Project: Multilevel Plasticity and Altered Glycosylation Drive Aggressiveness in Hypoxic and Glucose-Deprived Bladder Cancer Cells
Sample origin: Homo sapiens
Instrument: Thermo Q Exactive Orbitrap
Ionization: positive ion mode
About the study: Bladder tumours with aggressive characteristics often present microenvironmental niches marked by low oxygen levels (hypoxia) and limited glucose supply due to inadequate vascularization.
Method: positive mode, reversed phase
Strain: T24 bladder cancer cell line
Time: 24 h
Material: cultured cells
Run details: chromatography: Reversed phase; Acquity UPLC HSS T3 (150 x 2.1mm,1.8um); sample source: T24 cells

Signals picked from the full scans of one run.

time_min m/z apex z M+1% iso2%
9.97 780.551 1.9e5 - - -
9.97 326.305 9.3e4 - - -
9.97 498.504 9.3e4 - - -
9.97 720.587 8.2e4 - - -
9.99 506.472 1.6e5 - - -
9.99 735.570 1.3e5 - - -
9.99 810.597 1.3e5 - - -
9.99 702.562 1.1e5 - - -
9.99 184.073 1.1e5 - - -
9.99 719.576 8.1e4 - - -
9.99 574.534 7.0e4 - - -
9.99 812.613 6.1e4 - - -
9.99 558.503 5.4e4 - - -
9.99 125.082 4.9e4 - - -
9.99 211.169 4.8e4 - - -
9.99 307.263 4.8e4 - - -
9.99 125.000 4.6e4 - - -
10.01 707.540 2.5e5 - - -
10.01 730.537 1.9e5 - - -
10.01 244.191 9.0e4 - - -
10.01 807.570 6.0e4 - - -
10.01 229.199 5.3e4 - - -
10.01 207.159 5.0e4 - - -
10.01 154.123 4.5e4 - - -
10.01 86.097 4.1e4 - - -
10.03 611.183 4.6e4 - - -
10.03 577.554 3.9e4 - - -
10.03 572.518 3.9e4 - - -
10.06 199.130 5.4e4 - - -
10.08 301.237 1.5e5 - - -
10.08 415.042 7.7e4 - - -
10.08 129.110 5.1e4 - - -
10.08 174.136 5.0e4 - - -
10.10 149.117 5.7e4 - - -
10.13 701.558 2.4e5 - - -
10.13 772.583 1.8e5 - - -
10.13 216.160 1.5e5 - - -
10.13 198.149 1.0e5 - - -
10.13 84.509 9.3e4 - - -
10.13 774.597 9.1e4 - - -
